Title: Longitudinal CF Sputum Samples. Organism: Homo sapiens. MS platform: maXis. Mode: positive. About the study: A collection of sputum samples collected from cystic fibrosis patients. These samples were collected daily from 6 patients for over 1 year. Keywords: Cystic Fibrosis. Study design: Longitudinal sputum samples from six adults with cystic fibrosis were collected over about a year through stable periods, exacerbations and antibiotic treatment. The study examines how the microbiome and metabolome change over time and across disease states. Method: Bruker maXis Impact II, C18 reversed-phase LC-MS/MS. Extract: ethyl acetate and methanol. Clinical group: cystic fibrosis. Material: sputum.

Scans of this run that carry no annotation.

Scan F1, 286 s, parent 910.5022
abundant [> 33 %]: 169.1298 / 229.1537 / 425.2730 / 458.2393 / 486.2338 / 654.3597 / 682.3478 | less abundant [8–33 %]: 373.1538 / 583.2765 / 683.3549

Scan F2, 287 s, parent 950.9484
abundant [> 33 %]: 950.9470 | less abundant [8–33 %]: 288.1186 / 363.1453 / 393.2039 / 862.4175 / 881.3107 / 897.9535 / 898.4200 / 943.0115 / 948.4327

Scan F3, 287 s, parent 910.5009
abundant [> 33 %]: 169.1330 / 229.1537 / 425.2749 / 458.2357 / 486.2309 / 487.2412 / 682.3594 | less abundant [8–33 %]: 374.1505 / 654.3503 / 683.3567

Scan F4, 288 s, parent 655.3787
abundant [> 33 %]: 212.1046 / 228.1308 / 246.0922 / 261.1532 / 359.1729 / 442.2690 / 443.2799 / 472.2505 / 571.3271 | less abundant [8–33 %]: 642.3024

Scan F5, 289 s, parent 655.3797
abundant [> 33 %]: 229.1503 / 246.0883 / 325.1881 / 359.1736 / 442.2647 / 458.2410 / 472.2594 / 554.2963 / 571.3247 | less abundant [8–33 %]: 572.3310

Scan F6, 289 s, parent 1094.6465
abundant [> 33 %]: 1094.6476 | less abundant [8–33 %]: 229.1565 / 496.3082 / 866.4966 | low abundance [≤ 8 %]: 314.1723 / 439.2842 / 599.3357 / 753.4197 / 848.4958 / 944.1691

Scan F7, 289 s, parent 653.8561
abundant [> 33 %]: 229.1521 / 243.1305 / 359.1703 / 360.1805 / 442.2640 / 472.2632 / 509.2658 / 543.3332 / 554.2942 / 571.3206

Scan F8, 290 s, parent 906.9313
abundant [> 33 %]: 906.9339 | less abundant [8–33 %]: 246.0892 / 276.1180 / 425.2679 / 734.0977 / 745.3710 / 755.7095 / 862.4199 / 878.0185 / 886.2825

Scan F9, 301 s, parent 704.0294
abundant [> 33 %]: 120.0795 / 202.0814 / 349.1505 / 704.0298 | less abundant [8–33 %]: 174.0875 / 219.1507 / 331.1404 / 517.3107 / 660.3541 / 698.0197

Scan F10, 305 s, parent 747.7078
abundant [> 33 %]: 747.7047 | less abundant [8–33 %]: 104.0513 / 201.0681 / 246.0912 / 333.1201 / 435.1680 / 660.3483 / 703.3633 / 741.6982 | low abundance [≤ 8 %]: 480.1923

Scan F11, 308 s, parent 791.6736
abundant [> 33 %]: 605.5455 | less abundant [8–33 %]: 217.1387 / 354.2940 / 606.5577 / 607.5462 / 663.3773 | low abundance [≤ 8 %]: 604.5408 / 675.1429 / 789.7379 / 789.9844

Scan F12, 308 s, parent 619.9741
abundant [> 33 %]: 86.0946 / 120.0845 / 139.0899 / 185.0543 / 201.1199 / 329.1177 / 337.1798 / 459.1429 / 564.3168 / 576.6816

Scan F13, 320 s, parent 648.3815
abundant [> 33 %]: 229.1535 | less abundant [8–33 %]: 86.0985 / 145.0576 / 230.1556 / 288.1675 / 357.1750 / 470.2554 / 485.2723 / 496.3152 / 599.3628

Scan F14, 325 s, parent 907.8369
abundant [> 33 %]: 907.8318 | less abundant [8–33 %]: 444.7476 / 566.6425 / 627.5300 / 629.5781 / 744.4013 / 805.8107 / 906.0470 | low abundance [≤ 8 %]: 201.1240 / 867.0892

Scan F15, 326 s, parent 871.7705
abundant [> 33 %]: 871.7699 | less abundant [8–33 %]: 175.0918 / 345.1964 / 373.1882 | low abundance [≤ 8 %]: 345.2446 / 374.1921 / 428.2407 / 504.2460 / 865.7568 / 866.7371

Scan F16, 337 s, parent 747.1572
abundant [> 33 %]: 182.0801 / 258.1458 / 283.1285 | less abundant [8–33 %]: 86.0948 / 136.0758 / 165.0522 / 371.2312 / 605.5498 / 719.8771 / 743.6483

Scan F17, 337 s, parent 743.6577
abundant [> 33 %]: 258.1430 / 283.1257 | less abundant [8–33 %]: 136.0788 / 175.1168 / 182.0815 / 184.0741 / 265.1142 / 284.1304 / 605.5581 / 743.6570

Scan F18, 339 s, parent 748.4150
abundant [> 33 %]: 182.0798 / 258.1421 / 283.1288 | less abundant [8–33 %]: 184.0717 / 199.1797 / 371.2263 / 605.5438 / 684.3850 / 724.3692 / 733.1465

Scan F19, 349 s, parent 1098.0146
abundant [> 33 %]: 1098.0110 | low abundance [≤ 8 %]: 242.1501 / 325.1448 / 606.5444 / 866.1816 / 961.5450 / 966.3914 / 991.9879 / 997.1835 / 1062.7905

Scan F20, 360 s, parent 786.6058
abundant [> 33 %]: 184.0745 / 605.5512 | less abundant [8–33 %]: 185.0830 / 267.2698 / 603.5489 / 606.5583 | low abundance [≤ 8 %]: 265.2531 / 339.2869 / 341.3079 / 439.2122

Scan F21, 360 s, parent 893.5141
abundant [> 33 %]: 229.1565 | less abundant [8–33 %]: 230.1584 / 299.1781 / 535.2592 / 623.3430 / 630.5522 / 848.9765 / 868.5278 / 869.5140 / 890.8684

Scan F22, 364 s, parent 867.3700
abundant [> 33 %]: 453.1656 | less abundant [8–33 %]: 454.1677 / 455.1654 | low abundance [≤ 8 %]: 88.0339 / 173.1580 / 199.1866 / 265.1092 / 605.5503 / 650.4297 / 729.9060

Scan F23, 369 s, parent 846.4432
abundant [> 33 %]: 119.0844 / 415.2110 / 437.1929 | less abundant [8–33 %]: 135.0797 / 281.1372 / 416.2134 | low abundance [≤ 8 %]: 120.0893 / 295.1137 / 417.2156 / 438.1930

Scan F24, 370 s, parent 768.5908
abundant [> 33 %]: 184.0707 | less abundant [8–33 %]: 136.0723 / 164.0081 / 185.0766 / 437.1939 / 438.1949 / 629.5517 / 765.9073 / 768.5889 | low abundance [≤ 8 %]: 86.0910

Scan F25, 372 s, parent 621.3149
abundant [> 33 %]: 136.0765 / 249.1572 / 283.0192 / 361.2713 / 362.2788 / 619.2806 | less abundant [8–33 %]: 137.0877 / 337.2733 / 550.2488 / 550.7664

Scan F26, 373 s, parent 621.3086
abundant [> 33 %]: 361.2705 | less abundant [8–33 %]: 362.2783 | low abundance [≤ 8 %]: 129.0968 / 136.0743 / 161.1308 / 203.1763 / 269.2238 / 283.0170 / 287.2325 / 364.2753

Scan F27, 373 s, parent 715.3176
abundant [> 33 %]: 184.0716 / 715.3156 | less abundant [8–33 %]: 242.1498 / 277.1490 / 298.2831 / 339.2820 / 577.5194 / 642.3485 / 671.3882 / 713.3032

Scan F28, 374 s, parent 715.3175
abundant [> 33 %]: 715.3148 | less abundant [8–33 %]: 126.0588 / 184.0711 / 247.2472 / 302.1310 / 339.2801 / 632.0170 / 693.7969 / 713.2840 | low abundance [≤ 8 %]: 572.7856

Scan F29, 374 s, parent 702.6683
abundant [> 33 %]: 184.0724 / 273.1046 | less abundant [8–33 %]: 86.0962 / 261.2628 / 337.2818 / 339.2850 / 388.1926 / 512.2458 / 659.3095 / 660.3051

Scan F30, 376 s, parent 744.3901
abundant [> 33 %]: 184.0726 / 605.5496 | less abundant [8–33 %]: 277.1530 / 403.1892 / 518.2864 / 519.2838 / 603.5385 / 669.3539 / 725.9043 / 742.5761

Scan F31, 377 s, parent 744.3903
abundant [> 33 %]: 184.0730 / 605.5466 | less abundant [8–33 %]: 185.0749 / 203.1034 / 243.1352 / 277.1516 / 603.5198 / 606.5598 / 665.6819 / 742.5703

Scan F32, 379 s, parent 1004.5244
abundant [> 33 %]: 283.1251 / 414.1660 | less abundant [8–33 %]: 295.1109 / 415.1727 / 513.2429 / 514.2380 / 866.4654 / 910.8132 / 964.8489 / 1004.5259

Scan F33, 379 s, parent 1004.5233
abundant [> 33 %]: 136.0736 / 283.1256 / 295.1107 / 414.1686 / 513.2390 / 910.4932 / 1004.5186 | less abundant [8–33 %]: 343.1988 / 701.2962 / 866.8055

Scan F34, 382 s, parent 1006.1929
abundant [> 33 %]: 283.1260 / 414.1666 | less abundant [8–33 %]: 136.0744 / 295.1075 / 343.1932 / 415.1677 / 513.2335 / 866.7916 / 965.1569 / 1004.1860

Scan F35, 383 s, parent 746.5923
abundant [> 33 %]: 184.0730 | less abundant [8–33 %]: 265.2555 / 437.1963 / 605.5494 / 606.5536 | low abundance [≤ 8 %]: 182.0834 / 185.0775 / 265.1321 / 359.2527 / 603.5506

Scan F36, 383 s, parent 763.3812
abundant [> 33 %]: 184.0719 | less abundant [8–33 %]: 274.0925 / 366.1422 / 577.5247 / 760.5852 / 761.5845 | low abundance [≤ 8 %]: 308.2952 / 361.2665 / 520.5114 / 625.5136

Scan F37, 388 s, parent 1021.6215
abundant [> 33 %]: 184.0724 / 520.3386 | less abundant [8–33 %]: 361.2717 / 521.3375 / 542.3212 / 544.3376 | low abundance [≤ 8 %]: 364.2898 / 522.3484 / 524.2658 / 582.3016

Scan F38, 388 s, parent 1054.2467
abundant [> 33 %]: 358.1711 | less abundant [8–33 %]: 184.0721 / 243.1147 / 361.2703 / 471.2686 / 480.3084 / 520.3334 / 542.3195 / 544.3402 / 976.0132

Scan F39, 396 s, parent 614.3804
abundant [> 33 %]: 138.0543 / 264.2664 / 502.4925 / 520.5096 | less abundant [8–33 %]: 168.0708 / 186.0729 / 201.1142 / 204.0832 / 265.2718 / 337.0987

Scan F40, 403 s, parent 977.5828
abundant [> 33 %]: 454.2910 | less abundant [8–33 %]: 313.2716 / 339.2886 / 436.2795 / 455.2975 | low abundance [≤ 8 %]: 314.2724 / 340.2934 / 393.2336 / 437.2868 / 524.2981

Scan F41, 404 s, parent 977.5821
abundant [> 33 %]: 313.2706 / 454.2899 / 496.3365 | less abundant [8–33 %]: 314.2802 / 339.2900 / 436.2832 / 437.2824 / 455.2974 / 497.3399 | low abundance [≤ 8 %]: 524.2998

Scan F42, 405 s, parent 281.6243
abundant [> 33 %]: 224.1272 | less abundant [8–33 %]: 190.9633 / 195.0897 / 208.9705 / 266.2874 | low abundance [≤ 8 %]: 161.9630 / 179.9961 / 192.9539 / 206.1109 / 210.9660

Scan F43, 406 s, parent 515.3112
abundant [> 33 %]: 459.2462 | less abundant [8–33 %]: 104.1054 | low abundance [≤ 8 %]: 86.0934 / 146.9797 / 184.0747 / 313.2715 / 460.2493 / 478.3262 / 485.7750 / 515.3138

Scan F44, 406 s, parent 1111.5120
abundant [> 33 %]: 1111.5054 | less abundant [8–33 %]: 104.1044 / 459.2720 / 496.3367 / 518.3265 / 519.3245 / 544.3328 / 616.1709 / 1013.6432 / 1109.4714

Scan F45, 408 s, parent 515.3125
abundant [> 33 %]: 459.2452 | less abundant [8–33 %]: 86.0949 / 104.1064 / 146.9786 / 460.2506 | low abundance [≤ 8 %]: 193.0823 / 313.2772 / 339.2894 / 340.2881 / 398.9078

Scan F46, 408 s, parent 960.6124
abundant [> 33 %]: 339.2884 / 480.3074 | less abundant [8–33 %]: 340.2920 / 481.3109 | low abundance [≤ 8 %]: 184.0744 / 337.2858 / 341.2917 / 482.3113 / 485.2617 / 544.3387

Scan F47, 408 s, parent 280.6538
abundant [> 33 %]: 124.9976 / 184.0705 / 190.9620 / 240.0974 | less abundant [8–33 %]: 136.9289 / 166.0624 / 172.9520 / 192.9544 / 198.9677 / 216.9780

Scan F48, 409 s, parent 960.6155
abundant [> 33 %]: 339.2873 / 480.3060 / 544.3336 | less abundant [8–33 %]: 340.2922 / 481.3177 / 522.3550 / 545.3360 | low abundance [≤ 8 %]: 184.0710 / 482.3141 / 523.3535

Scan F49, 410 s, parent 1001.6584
abundant [> 33 %]: 184.0717 / 522.3541 | less abundant [8–33 %]: 339.2876 / 523.3553 | low abundance [≤ 8 %]: 146.9843 / 480.3097 / 504.3455 / 524.3616 / 544.3394 / 545.3328

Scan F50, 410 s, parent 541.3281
abundant [> 33 %]: 146.9810 / 339.2864 / 485.2637 | less abundant [8–33 %]: 184.0733 / 475.2111 / 541.3235 | low abundance [≤ 8 %]: 104.1050 / 240.0983 / 372.1884 / 486.2658

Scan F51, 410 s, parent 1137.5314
abundant [> 33 %]: 1137.5240 | less abundant [8–33 %]: 522.3590 / 544.3350 / 544.4237 / 545.3404 / 616.1793 / 617.1843 / 799.2259 / 1135.5508 | low abundance [≤ 8 %]: 104.0996

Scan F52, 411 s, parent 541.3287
abundant [> 33 %]: 146.9828 / 339.2861 / 485.2637 | less abundant [8–33 %]: 240.0989 / 486.2783 / 541.3232 | low abundance [≤ 8 %]: 122.0279 / 184.0763 / 340.2873 / 475.2242

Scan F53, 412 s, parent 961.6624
abundant [> 33 %]: 184.0725 / 339.2894 / 440.3127 / 480.3108 / 522.3540 | less abundant [8–33 %]: 340.2900 / 462.2970 / 481.3080 / 523.3655 / 544.3342

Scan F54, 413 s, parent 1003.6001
abundant [> 33 %]: 184.0729 / 480.3082 / 482.3626 / 522.3553 | less abundant [8–33 %]: 339.2871 / 462.3001 / 481.3139 / 483.3616 / 523.3583 / 524.2775

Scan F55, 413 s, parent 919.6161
abundant [> 33 %]: 339.2888 / 438.2951 / 440.3105 / 462.2952 / 480.3058 / 482.3575 | less abundant [8–33 %]: 104.1085 / 397.2729 / 441.3170 / 481.3076

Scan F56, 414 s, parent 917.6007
abundant [> 33 %]: 339.2899 / 438.2956 / 480.3074 / 482.3582 | less abundant [8–33 %]: 340.2878 / 439.2983 / 462.2973 / 481.3070 / 483.3619 | low abundance [≤ 8 %]: 463.2975

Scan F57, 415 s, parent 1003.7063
abundant [> 33 %]: 522.3533 | less abundant [8–33 %]: 480.3434 / 482.3600 / 483.3630 / 523.3577 / 1003.7057 | low abundance [≤ 8 %]: 104.1061 / 184.0712 / 524.3563 / 1001.6851

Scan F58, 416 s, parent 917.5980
abundant [> 33 %]: 339.2866 / 438.2974 / 480.3098 / 482.3585 | less abundant [8–33 %]: 340.2924 / 462.2964 / 481.3152 / 481.3433 / 483.3656 / 544.3323

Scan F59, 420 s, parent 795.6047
abundant [> 33 %]: 184.0732 | less abundant [8–33 %]: 606.5492 / 607.5552 | low abundance [≤ 8 %]: 111.1180 / 184.1661 / 185.0725 / 423.2821 / 605.5434 / 608.5540 / 653.5496

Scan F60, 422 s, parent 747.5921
abundant [> 33 %]: 184.0720 | less abundant [8–33 %]: 185.0756 / 605.5488 / 606.5524 | low abundance [≤ 8 %]: 109.0980 / 361.2715 / 385.2728 / 603.5339 / 604.5391 / 607.5485

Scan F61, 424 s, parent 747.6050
abundant [> 33 %]: 184.0719 | less abundant [8–33 %]: 605.5464 / 606.5496 | low abundance [≤ 8 %]: 185.0728 / 339.2928 / 361.2788 / 603.5282 / 604.5347 / 607.5671 / 747.6104

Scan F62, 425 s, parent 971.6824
abundant [> 33 %]: 508.3731 | less abundant [8–33 %]: 184.0703 / 506.3224 / 506.3581 / 508.2805 / 509.2710 / 509.3782 / 510.3527 | low abundance [≤ 8 %]: 104.1095 / 373.2050

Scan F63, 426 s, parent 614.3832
abundant [> 33 %]: 138.0533 / 168.0643 / 204.0865 / 264.2677 / 366.1354 / 520.5081 | less abundant [8–33 %]: 186.0773 / 205.0891 / 502.4950 / 521.5137

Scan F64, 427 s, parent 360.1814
abundant [> 33 %]: 105.0319 / 163.0748 | less abundant [8–33 %]: 106.0360 / 164.0753 | low abundance [≤ 8 %]: 107.0410 / 123.0455 / 184.0716 / 190.9592 / 240.0328 / 290.1123

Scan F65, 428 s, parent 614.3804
abundant [> 33 %]: 138.0550 / 204.0874 / 264.2680 / 520.5062 | less abundant [8–33 %]: 168.0662 / 186.0736 / 341.3011 / 366.1359 / 502.4965 / 521.5185

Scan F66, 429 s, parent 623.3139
abundant [> 33 %]: 265.0051 / 283.0172 / 341.3061 / 443.2549 / 623.3146 | less abundant [8–33 %]: 176.9934 / 342.3092 / 357.0499 / 365.1329 / 461.2603

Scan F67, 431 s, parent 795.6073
abundant [> 33 %]: 184.0721 | less abundant [8–33 %]: 606.5547 / 607.5588 | low abundance [≤ 8 %]: 120.0804 / 185.0733 / 186.0827 / 605.5496 / 608.5577 / 735.5071 / 795.6052

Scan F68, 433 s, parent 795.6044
abundant [> 33 %]: 184.0727 | less abundant [8–33 %]: 606.5543 / 607.5549 | low abundance [≤ 8 %]: 124.9986 / 185.0767 / 605.5458 / 608.5579 / 652.5342 / 654.5598 / 795.6058

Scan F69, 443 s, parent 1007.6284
abundant [> 33 %]: 482.3227 | less abundant [8–33 %]: 341.3026 / 342.3069 / 464.3110 / 483.3267 / 524.3656 / 526.2975 | low abundance [≤ 8 %]: 465.3138 / 484.3299 / 525.3696

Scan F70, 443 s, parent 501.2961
abundant [> 33 %]: 461.2625 | less abundant [8–33 %]: 341.3065 / 443.2518 | low abundance [≤ 8 %]: 120.9669 / 195.0001 / 342.3083 / 361.2693 / 363.2915 / 477.2288 / 495.2318

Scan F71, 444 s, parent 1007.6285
abundant [> 33 %]: 482.3225 / 524.3687 | less abundant [8–33 %]: 341.3040 / 525.3742 | low abundance [≤ 8 %]: 104.1047 / 342.3065 / 464.3142 / 483.3275 / 526.2810 / 526.3774

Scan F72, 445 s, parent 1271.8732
abundant [> 33 %]: 482.3233 / 524.3730 | less abundant [8–33 %]: 464.3088 / 483.3227 / 605.5476 / 786.5909 / 787.6033 / 788.6125 / 790.5604 | low abundance [≤ 8 %]: 791.5848

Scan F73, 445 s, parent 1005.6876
abundant [> 33 %]: 524.3698 | less abundant [8–33 %]: 482.3230 / 525.3712 | low abundance [≤ 8 %]: 184.0694 / 341.3053 / 342.3087 / 464.3109 / 483.3240 / 526.3705 / 546.3544

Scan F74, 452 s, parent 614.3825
abundant [> 33 %]: 138.0534 / 168.0658 / 186.0751 / 204.0867 / 264.2688 / 265.2715 / 520.5079 / 521.5092 | less abundant [8–33 %]: 366.1343 / 502.4987

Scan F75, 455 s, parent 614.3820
abundant [> 33 %]: 138.0537 / 168.0637 / 204.0855 / 264.2695 / 520.5070 | less abundant [8–33 %]: 186.0746 / 265.2711 / 366.1373 / 502.4970 / 521.5128

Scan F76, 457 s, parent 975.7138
abundant [> 33 %]: 510.3886 | less abundant [8–33 %]: 466.3268 / 508.3759 / 511.3941 / 512.3954 | low abundance [≤ 8 %]: 104.1043 / 467.3312 / 509.3747 / 510.2921 / 632.6339

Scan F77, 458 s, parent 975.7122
abundant [> 33 %]: 466.3257 / 508.3765 / 510.3910 / 511.3926 | less abundant [8–33 %]: 104.1078 / 104.1309 / 240.1012 / 509.3824 / 510.3012 | low abundance [≤ 8 %]: 530.3528

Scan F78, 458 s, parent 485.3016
abundant [> 33 %]: 445.2691 | less abundant [8–33 %]: 145.9950 / 176.9905 / 341.3022 / 479.2379 | low abundance [≤ 8 %]: 97.0246 / 123.1177 / 273.2547 / 427.4221 / 446.2632

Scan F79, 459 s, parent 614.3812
abundant [> 33 %]: 138.0533 / 168.0639 / 204.0849 / 264.2674 / 366.1393 / 520.5074 | less abundant [8–33 %]: 186.0782 / 265.2724 / 502.4968 / 521.5095

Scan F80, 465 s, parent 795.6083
abundant [> 33 %]: 184.0728 | less abundant [8–33 %]: 606.5532 | low abundance [≤ 8 %]: 124.9991 / 185.0758 / 605.5482 / 607.5576 / 652.5430 / 653.5505 / 735.5234 / 795.6027

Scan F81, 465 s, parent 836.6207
abundant [> 33 %]: 184.0723 | less abundant [8–33 %]: 185.0768 / 363.2942 / 651.5344 / 836.6190 | low abundance [≤ 8 %]: 190.1672 / 203.1835 / 244.1056 / 577.5157 / 655.5681

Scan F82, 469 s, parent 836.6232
abundant [> 33 %]: 184.0703 | less abundant [8–33 %]: 185.0772 / 361.2757 / 474.3675 / 577.5206 / 747.4765 / 832.5938 / 836.6182 | low abundance [≤ 8 %]: 270.1233 / 371.3630

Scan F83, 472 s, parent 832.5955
abundant [> 33 %]: 184.0719 | less abundant [8–33 %]: 185.0753 / 361.2706 | low abundance [≤ 8 %]: 279.2615 / 363.2960 / 442.2905 / 747.4895 / 829.6672 / 830.6865 / 832.5836

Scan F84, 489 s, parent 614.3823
abundant [> 33 %]: 138.0542 / 168.0646 / 186.0750 / 204.0854 / 264.2677 / 366.1374 / 520.5031 | less abundant [8–33 %]: 265.2703 / 502.4965 / 521.5121

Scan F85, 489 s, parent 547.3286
abundant [> 33 %]: 375.1687 / 431.2332 | less abundant [8–33 %]: 319.1089 / 376.1744 / 487.2935 | low abundance [≤ 8 %]: 184.0740 / 263.0471 / 264.2674 / 320.1096 / 432.2369

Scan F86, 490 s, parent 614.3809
abundant [> 33 %]: 138.0534 / 204.0851 / 264.2670 / 520.5051 | less abundant [8–33 %]: 168.0644 / 186.0755 / 265.2690 / 366.1334 / 502.5038 / 521.5095

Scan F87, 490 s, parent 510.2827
abundant [> 33 %]: 510.2805 | less abundant [8–33 %]: 453.2208 / 454.2171 | low abundance [≤ 8 %]: 144.0792 / 264.2651 / 276.1510 / 339.2580 / 369.3297 / 381.2055 / 397.1525

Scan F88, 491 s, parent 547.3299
abundant [> 33 %]: 375.1701 | less abundant [8–33 %]: 319.1092 / 376.1760 / 431.2302 / 487.2929 / 509.2809 | low abundance [≤ 8 %]: 263.0456 / 377.1799 / 432.2287 / 488.2980

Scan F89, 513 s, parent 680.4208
abundant [> 33 %]: 184.0715 / 680.4192 | low abundance [≤ 8 %]: 301.1681 / 313.2706 / 421.2663 / 434.1920 / 495.4176 / 496.4233 / 677.4077 / 678.3995

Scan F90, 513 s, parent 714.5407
abundant [> 33 %]: 184.0721 | less abundant [8–33 %]: 655.4681 / 714.5391 | low abundance [≤ 8 %]: 146.9800 / 339.2864 / 509.4900 / 510.4902 / 531.4702 / 577.5181 / 656.4686

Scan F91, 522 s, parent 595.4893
abundant [> 33 %]: 104.1068 / 184.0728 / 595.4910 | less abundant [8–33 %]: 124.9961 | low abundance [≤ 8 %]: 86.1026 / 181.0213 / 201.0645 / 209.0763 / 379.3924 / 592.4797

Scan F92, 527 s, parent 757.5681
abundant [> 33 %]: 184.0719 | low abundance [≤ 8 %]: 185.0764 / 337.2718 / 339.2884 / 392.2973 / 420.3216 / 613.5501 / 614.5579 / 617.5842 / 757.5586

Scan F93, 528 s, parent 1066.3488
abundant [> 33 %]: 703.5740 / 704.5843 / 725.5482 | less abundant [8–33 %]: 184.0738 / 366.1418 / 401.8867 / 705.5905 / 727.5432 | low abundance [≤ 8 %]: 538.5352 / 726.5580

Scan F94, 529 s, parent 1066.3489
abundant [> 33 %]: 184.0738 / 703.5790 / 704.5792 / 725.5569 | less abundant [8–33 %]: 705.5883 / 706.5746 / 726.5583 / 727.5517 | low abundance [≤ 8 %]: 343.2826 / 980.5646

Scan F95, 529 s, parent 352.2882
abundant [> 33 %]: 184.0722 / 264.2681 | less abundant [8–33 %]: 265.2669 | low abundance [≤ 8 %]: 86.0964 / 125.0377 / 185.0738 / 238.1282 / 239.2283 / 256.2616 / 296.3011

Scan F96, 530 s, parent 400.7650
abundant [> 33 %]: 184.0729 | less abundant [8–33 %]: 130.9892 / 236.0981 / 238.0702 / 275.9963 / 278.1129 / 279.2450 / 293.1382 / 310.0760 / 337.1966

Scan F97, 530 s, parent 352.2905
abundant [> 33 %]: 184.0726 / 264.2678 | less abundant [8–33 %]: 86.0949 / 265.2703 | low abundance [≤ 8 %]: 125.0002 / 149.1331 / 185.0782 / 197.0740 / 236.2391 / 256.2592

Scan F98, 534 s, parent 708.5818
abundant [> 33 %]: 184.0727 | less abundant [8–33 %]: 185.0755 / 186.0766 | low abundance [≤ 8 %]: 124.9994 / 705.5782

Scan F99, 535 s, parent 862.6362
abundant [> 33 %]: 184.0725 | less abundant [8–33 %]: 601.5082 / 604.5310 / 605.5701 / 745.6120 / 799.5509 / 860.6116 / 862.6252 | low abundance [≤ 8 %]: 801.5292 / 858.6052

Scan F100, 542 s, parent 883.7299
abundant [> 33 %]: 184.0726 | less abundant [8–33 %]: 185.0770 / 880.7087 | low abundance [≤ 8 %]: 625.5183 / 627.5271 / 696.6419 / 820.6268 / 827.5256 / 881.7165 / 883.7407

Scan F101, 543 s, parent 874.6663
abundant [> 33 %]: 184.0728 | less abundant [8–33 %]: 817.6107 / 874.6688 | low abundance [≤ 8 %]: 146.9821 / 185.0737 / 813.5836 / 815.5900 / 816.6103 / 819.6235 / 872.6468

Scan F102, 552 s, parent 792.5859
abundant [> 33 %]: 184.0723 | less abundant [8–33 %]: 605.5490 / 606.5513 / 733.5132 / 792.5861 | low abundance [≤ 8 %]: 146.9812 / 185.0754 / 734.5176 / 735.5214 / 788.6165

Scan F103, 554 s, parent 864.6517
abundant [> 33 %]: 184.0726 | less abundant [8–33 %]: 603.5228 / 745.5916 / 864.6403 | low abundance [≤ 8 %]: 177.1580 / 185.0870 / 267.2556 / 604.5400 / 861.6273 / 862.6205

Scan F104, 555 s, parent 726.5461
abundant [> 33 %]: 184.0708 / 337.2726 / 339.2881 / 542.4894 / 543.4907 / 585.5219 / 666.4819 | less abundant [8–33 %]: 338.2759 / 390.2726 / 667.4838

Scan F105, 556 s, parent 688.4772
abundant [> 33 %]: 184.0724 | less abundant [8–33 %]: 549.4884 | low abundance [≤ 8 %]: 185.0798 / 233.1716 / 280.2561 / 337.2665 / 350.2184 / 445.1832 / 501.2409 / 550.4907

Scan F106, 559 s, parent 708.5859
abundant [> 33 %]: 184.0724 | less abundant [8–33 %]: 185.0759 / 186.0776 | low abundance [≤ 8 %]: 124.9979 / 705.5803

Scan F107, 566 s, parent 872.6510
abundant [> 33 %]: 184.0718 | less abundant [8–33 %]: 185.0768 / 872.6562 | low abundance [≤ 8 %]: 109.1020 / 184.1033 / 669.6136 / 689.5976 / 813.5781 / 817.6418 / 870.6329

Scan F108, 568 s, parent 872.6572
abundant [> 33 %]: 184.0736 | less abundant [8–33 %]: 872.6496 | low abundance [≤ 8 %]: 125.0030 / 146.9808 / 185.0754 / 693.6157 / 811.5538 / 813.5733 / 815.5941 / 817.6151

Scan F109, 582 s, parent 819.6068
abundant [> 33 %]: 184.0724 | low abundance [≤ 8 %]: 86.0969 / 146.9799 / 185.0753 / 613.5569 / 635.5344 / 759.5274 / 760.5306 / 761.5422 / 819.6070

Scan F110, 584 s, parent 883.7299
abundant [> 33 %]: 184.0723 | less abundant [8–33 %]: 185.0760 / 880.7053 | low abundance [≤ 8 %]: 86.0961 / 91.0544 / 625.5042 / 626.5139 / 879.6879 / 881.7103 / 883.7222

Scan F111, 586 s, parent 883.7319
abundant [> 33 %]: 184.0717 | less abundant [8–33 %]: 185.0756 / 880.7082 | low abundance [≤ 8 %]: 283.0184 / 305.9842 / 828.5972 / 853.6926 / 879.7075 / 881.7183 / 883.7325

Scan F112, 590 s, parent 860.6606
abundant [> 33 %]: 184.0727 | less abundant [8–33 %]: 185.0779 / 518.4881 / 856.7106 / 857.7231 | low abundance [≤ 8 %]: 177.1113 / 186.0782 / 262.2562 / 677.5439 / 858.7433

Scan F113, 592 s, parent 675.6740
abundant [> 33 %]: 321.3145 / 338.3424 | less abundant [8–33 %]: 184.0730 / 303.3028 / 322.3257 / 339.3442 | low abundance [≤ 8 %]: 125.0981 / 128.1049 / 135.1142 / 191.1773

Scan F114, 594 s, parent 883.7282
abundant [> 33 %]: 184.0723 | low abundance [≤ 8 %]: 104.1211 / 184.1239 / 185.0717 / 626.5157 / 627.5481 / 703.5618 / 880.7000 / 881.6932 / 881.7574

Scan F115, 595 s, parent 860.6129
abundant [> 33 %]: 184.0723 | less abundant [8–33 %]: 185.0743 / 262.2528 / 518.4873 / 856.7164 / 857.7137 | low abundance [≤ 8 %]: 500.4908 / 519.4947 / 858.7161 / 860.6140

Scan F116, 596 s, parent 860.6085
abundant [> 33 %]: 184.0721 | less abundant [8–33 %]: 185.0768 / 518.4886 / 856.7090 / 857.7165 | low abundance [≤ 8 %]: 262.2509 / 603.5315 / 801.5418 / 858.7219 / 860.6036

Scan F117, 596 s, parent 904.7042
abundant [> 33 %]: 184.0716 | less abundant [8–33 %]: 185.0728 / 186.0756 / 904.7103 | low abundance [≤ 8 %]: 325.0022 / 545.1614 / 625.5151 / 720.6137 / 844.6099 / 902.6971

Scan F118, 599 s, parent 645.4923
abundant [> 33 %]: 645.4914 | less abundant [8–33 %]: 162.1156 / 239.1064 | low abundance [≤ 8 %]: 111.1174 / 264.2658 / 280.2604 / 311.2530 / 341.2920
